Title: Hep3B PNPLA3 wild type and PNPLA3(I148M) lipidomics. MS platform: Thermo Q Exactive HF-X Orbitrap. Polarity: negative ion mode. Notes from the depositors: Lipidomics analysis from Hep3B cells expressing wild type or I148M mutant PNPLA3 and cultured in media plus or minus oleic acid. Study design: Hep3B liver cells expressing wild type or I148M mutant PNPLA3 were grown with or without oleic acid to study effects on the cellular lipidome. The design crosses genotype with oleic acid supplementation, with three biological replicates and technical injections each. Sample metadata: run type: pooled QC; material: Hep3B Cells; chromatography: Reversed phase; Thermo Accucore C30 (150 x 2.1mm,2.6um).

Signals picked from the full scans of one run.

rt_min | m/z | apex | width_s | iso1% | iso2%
6.20 | 764.6070 | 7.1e4 | 30 | 25 | 24
6.22 | 793.6294 | 3.4e5 | 16 | 48 | 14
6.22 | 742.6324 | 1.2e5 | 33 | - | -
6.22 | 446.3765 | 8.6e4 | 11 | 39 | -
6.22 | 715.6132 | 7.0e4 | 15 | - | -
6.26 | 839.6193 | 5.5e4 | 14 | 66 | 27
6.37 | 797.1662 | 1.6e5 | 6 | 74 | 51
6.37 | 729.1787 | 1.1e5 | 6 | 62 | 52
6.51 | 743.5949 | 7.4e4 | 51 | - | -
6.65 | 212.9645 | 4.5e4 | 77 | - | -
6.74 | 581.4902 | 5.9e4 | 6 | 37 | -
6.80 | 327.2905 | 5.2e4 | 5 | - | -
6.83 | 494.3623 | 7.2e4 | 13 | 32 | -
6.91 | 582.4141 | 5.8e4 | 15 | 51 | -
6.97 | 839.4873 | 1.9e5 | 5 | 48 | 16
7.00 | 409.3112 | 8.3e4 | 35 | - | -
7.04 | 812.5855 | 9.7e4 | 10 | - | -
7.06 | 773.6418 | 6.0e4 | 13 | - | -
7.07 | 232.9863 | 1.9e5 | 22 | - | -
7.07 | 829.5927 | 4.3e4 | 8 | - | -
7.09 | 735.5821 | 2.4e5 | 78 | 57 | 45
7.09 | 742.6321 | 2.0e5 | 13 | 55 | 14
7.09 | 811.5824 | 1.8e5 | 11 | - | -
7.09 | 841.6281 | 1.5e5 | 10 | 47 | -
7.09 | 839.6186 | 1.5e5 | 10 | 64 | -
7.09 | 815.4878 | 1.2e5 | 8 | 53 | -
7.09 | 383.1895 | 7.6e4 | 9 | 27 | -
7.09 | 294.9503 | 7.6e4 | 12 | - | -
7.09 | 744.5982 | 5.4e4 | 7 | - | -
7.09 | 758.5883 | 4.9e4 | 10 | - | -
7.09 | 399.1842 | 4.8e4 | 8 | - | -
7.09 | 790.6311 | 4.3e4 | 9 | - | -
7.10 | 725.6419 | 3.7e5 | 43 | 47 | 14
7.10 | 309.2800 | 1.9e5 | 6 | 21 | -
7.10 | 283.2643 | 1.6e5 | 6 | 21 | -
7.10 | 520.9101 | 1.5e5 | 11 | - | -
7.10 | 316.9477 | 1.4e5 | 11 | - | -
7.10 | 378.9184 | 1.3e5 | 11 | - | -
7.10 | 452.9229 | 1.0e5 | 9 | - | -
7.10 | 514.8929 | 8.6e4 | 14 | - | -
7.10 | 264.9343 | 8.1e4 | 10 | - | -
7.10 | 760.5857 | 5.9e4 | 20 | 47 | -
7.10 | 473.2826 | 5.0e4 | 7 | - | -
7.10 | 830.5943 | 4.9e4 | 5 | - | -
7.10 | 440.8887 | 4.9e4 | 10 | - | -
7.10 | 791.6126 | 4.4e4 | 11 | - | -
7.10 | 576.8638 | 4.1e4 | 8 | - | -
7.12 | 582.8809 | 7.8e4 | 9 | - | -
7.12 | 789.5290 | 6.5e4 | 7 | 47 | -
7.12 | 304.9140 | 5.6e4 | 24 | - | -
7.12 | 300.9751 | 5.4e4 | 10 | - | -
7.12 | 481.3324 | 5.4e4 | 5 | - | -
7.12 | 588.8977 | 4.2e4 | 11 | - | -
7.12 | 759.5917 | 4.1e4 | 10 | - | -
7.12 | 362.9416 | 4.0e4 | 12 | - | -
7.13 | 446.9056 | 9.1e4 | 26 | - | -
7.18 | 521.3848 | 6.5e4 | 5 | 44 | -
7.22 | 593.4061 | 8.9e4 | 8 | 43 | 14
7.33 | 661.4393 | 7.9e4 | 6 | 51 | -
7.34 | 691.5036 | 6.5e4 | 12 | 42 | -
7.36 | 765.4719 | 1.9e5 | 7 | 59 | -
7.37 | 581.4901 | 6.6e4 | 6 | - | -
7.37 | 649.4779 | 4.8e4 | 5 | - | -
7.39 | 803.1972 | 3.8e5 | 6 | 79 | 70
7.39 | 223.0281 | 2.1e5 | 5 | - | -
7.39 | 1045.0666 | 4.0e4 | 11 | - | -
7.40 | 239.0594 | 1.6e5 | 7 | - | -
7.40 | 820.1872 | 9.4e4 | 5 | 63 | 70
7.40 | 793.1679 | 4.8e4 | 6 | 72 | 85
7.40 | 773.6418 | 4.3e4 | 27 | - | -
7.42 | 280.9830 | 5.3e4 | 16 | - | -
7.42 | 651.5435 | 5.0e4 | 5 | - | -
7.43 | 717.6113 | 4.4e4 | 12 | - | -
7.45 | 214.5110 | 9.0e4 | 15 | - | -
7.45 | 275.0763 | 8.4e4 | 204 | - | -
7.45 | 995.4592 | 6.2e4 | 6 | - | -
7.45 | 1131.4338 | 6.0e4 | 6 | - | -
7.45 | 210.9687 | 5.8e4 | 84 | - | -
7.45 | 1063.4477 | 5.4e4 | 5 | 57 | -
7.45 | 430.0690 | 4.9e4 | 13 | - | -
7.46 | 859.5881 | 3.9e5 | 15 | 51 | 19
7.46 | 933.4905 | 2.7e5 | 6 | 55 | 22
7.46 | 811.5824 | 1.9e5 | 7 | 43 | -
7.46 | 329.0326 | 1.7e5 | 121 | - | -
7.46 | 841.6280 | 1.4e5 | 6 | 64 | -
7.46 | 1001.4775 | 1.3e5 | 6 | 50 | -
7.46 | 368.9614 | 1.2e5 | 7 | - | -
7.46 | 839.6191 | 1.0e5 | 8 | 61 | -
7.46 | 299.9189 | 9.5e4 | 12 | - | -
7.46 | 715.6132 | 9.1e4 | 9 | - | -
7.46 | 1069.4654 | 7.9e4 | 6 | 52 | -
7.46 | 407.1686 | 5.2e4 | 6 | - | -
7.46 | 1137.4510 | 4.2e4 | 7 | - | -
7.48 | 297.0591 | 5.0e4 | 86 | - | -
7.49 | 218.8775 | 5.0e4 | 96 | - | -
7.56 | 650.4404 | 1.0e5 | 15 | 52 | -
7.56 | 506.3614 | 4.9e4 | 7 | - | -
7.57 | 562.3877 | 3.5e5 | 7 | 32 | 9
7.57 | 717.5194 | 1.6e5 | 12 | 49 | 14
7.66 | 857.1327 | 7.5e4 | 9 | 57 | 53
7.66 | 858.5493 | 4.1e4 | 15 | 41 | -
7.66 | 743.1403 | 4.0e4 | 6 | 63 | 63
7.68 | 694.4668 | 7.1e4 | 16 | 41 | -
7.69 | 624.4248 | 4.9e4 | 12 | 49 | -
7.71 | 536.3722 | 3.5e5 | 7 | 29 | 9
7.77 | 717.4720 | 9.5e4 | 19 | 48 | -
7.82 | 226.9655 | 4.2e4 | 19 | - | -
7.86 | 857.1321 | 4.9e4 | 6 | 86 | -
7.86 | 885.4906 | 4.1e4 | 6 | 44 | -
7.89 | 843.5185 | 2.2e5 | 8 | 49 | 14
8.10 | 705.5193 | 1.2e5 | 12 | 44 | -
8.13 | 743.4877 | 1.3e5 | 25 | 57 | -
8.14 | 609.5214 | 1.1e5 | 9 | 37 | -
8.14 | 901.5455 | 4.8e4 | 6 | 58 | -
8.16 | 677.5091 | 8.8e4 | 5 | 48 | -
8.16 | 767.4879 | 7.3e4 | 6 | 56 | -
8.19 | 829.4877 | 1.1e5 | 6 | 41 | 13
8.20 | 228.9054 | 2.8e5 | 101 | - | -
8.22 | 314.1122 | 6.9e4 | 101 | - | -
8.23 | 842.5559 | 1.6e5 | 19 | 43 | -
8.25 | 843.5185 | 3.3e5 | 12 | 52 | 18
8.25 | 866.5558 | 5.8e4 | 13 | - | -
8.31 | 754.5033 | 5.2e4 | 17 | 41 | -
8.32 | 857.1324 | 1.2e5 | 9 | 71 | 63
8.32 | 735.5304 | 5.0e4 | 8 | 34 | -
8.34 | 896.5454 | 5.3e4 | 11 | 64 | -
8.34 | 778.5033 | 5.1e4 | 11 | - | -
8.35 | 763.5613 | 1.1e5 | 15 | 43 | 15
8.35 | 690.4506 | 8.4e4 | 7 | - | -
8.37 | 855.5035 | 3.5e5 | 5 | 43 | 12
8.37 | 731.4887 | 6.6e4 | 15 | 43 | -
8.38 | 691.4556 | 8.1e4 | 10 | - | -
8.38 | 1082.6482 | 4.8e4 | 6 | 70 | -
8.38 | 708.4834 | 4.1e4 | 9 | - | -
8.40 | 1269.7329 | 1.0e5 | 7 | 71 | 24
8.40 | 820.5710 | 7.5e4 | 15 | 45 | -
8.41 | 868.5706 | 7.4e4 | 22 | - | -
8.44 | 780.5186 | 9.8e4 | 11 | 42 | -
8.46 | 804.5190 | 4.3e4 | 12 | - | -
8.47 | 520.3772 | 1.9e5 | 9 | 33 | -
8.49 | 731.5348 | 9.4e4 | 20 | 48 | -
8.49 | 920.5960 | 8.6e4 | 8 | 63 | -
8.49 | 867.1875 | 4.3e4 | 5 | 80 | 104
8.49 | 864.5016 | 4.0e4 | 14 | 62 | -
8.50 | 223.0281 | 1.5e5 | 5 | - | -
8.50 | 239.0595 | 1.1e5 | 5 | - | -
8.50 | 894.2064 | 1.0e5 | 7 | 82 | 67
8.50 | 764.4990 | 6.2e4 | 5 | 41 | -
8.52 | 877.2157 | 3.3e5 | 5 | 71 | 66
8.52 | 1040.6378 | 1.4e5 | 7 | 58 | 25
8.52 | 678.4509 | 4.3e4 | 8 | - | -
8.52 | 492.3824 | 3.9e4 | 7 | - | -
8.54 | 355.3220 | 5.8e4 | 7 | - | -
8.55 | 717.4714 | 1.1e5 | 15 | 47 | -
8.58 | 761.5456 | 3.0e5 | 9 | 47 | -
8.58 | 212.9644 | 4.6e4 | 13 | - | -
8.61 | 805.4880 | 9.6e4 | 7 | 49 | -
8.63 | 550.3878 | 4.2e4 | 8 | - | -
8.64 | 872.5438 | 9.3e4 | 15 | - | -
8.66 | 869.5336 | 3.2e5 | 6 | 62 | 17
8.66 | 387.1028 | 4.5e4 | 22 | - | -
8.67 | 901.5444 | 7.3e4 | 5 | - | -
8.67 | 691.5553 | 5.8e4 | 25 | - | -
8.67 | 348.9540 | 5.8e4 | 38 | - | -
8.69 | 693.4715 | 8.9e4 | 7 | 53 | -
8.69 | 250.9645 | 5.5e4 | 19 | - | -
8.69 | 522.3932 | 5.5e4 | 15 | - | -
8.70 | 666.4511 | 1.5e5 | 6 | 31 | -
8.72 | 797.1659 | 1.4e5 | 8 | 69 | -
8.72 | 861.4893 | 1.1e5 | 8 | 56 | -
8.72 | 842.5555 | 1.0e5 | 12 | - | -
8.72 | 757.5025 | 7.5e4 | 15 | - | -
8.72 | 929.4779 | 7.0e4 | 5 | - | -
8.72 | 221.8784 | 6.4e4 | 41 | - | -
8.72 | 594.4347 | 6.2e4 | 6 | - | -
8.72 | 873.5479 | 5.7e4 | 12 | - | -
8.72 | 575.4320 | 4.3e4 | 6 | - | -
8.72 | 248.8878 | 4.0e4 | 18 | - | -
8.73 | 593.1221 | 2.2e5 | 5 | 49 | 35
8.73 | 1167.7002 | 2.0e5 | 6 | 89 | -
8.73 | 430.0689 | 6.2e4 | 42 | - | -
8.73 | 213.9104 | 4.3e4 | 12 | - | -
8.75 | 1066.6530 | 3.9e5 | 6 | 69 | 19
8.75 | 212.9104 | 1.7e5 | 184 | - | -
8.75 | 743.6346 | 6.5e4 | 27 | - | -
8.75 | 663.4095 | 6.3e4 | 5 | 47 | -
8.75 | 467.4468 | 4.3e4 | 12 | - | -
8.76 | 815.5613 | 1.0e5 | 24 | - | -
8.76 | 843.5589 | 6.0e4 | 8 | - | -
8.76 | 224.8799 | 5.5e4 | 102 | - | -
8.78 | 718.5742 | 1.8e5 | 26 | 51 | 21
8.78 | 802.4644 | 9.8e4 | 6 | 43 | -
8.78 | 703.5905 | 7.9e4 | 12 | - | -
8.78 | 784.4916 | 6.9e4 | 5 | - | -
8.78 | 243.1600 | 4.1e4 | 13 | - | -
8.79 | 610.4453 | 1.5e5 | 15 | 54 | -
8.79 | 903.4776 | 5.1e4 | 6 | - | -
8.81 | 294.9504 | 9.5e4 | 14 | - | -
8.81 | 898.5608 | 7.5e4 | 13 | - | -
8.81 | 359.0708 | 6.0e4 | 46 | - | -
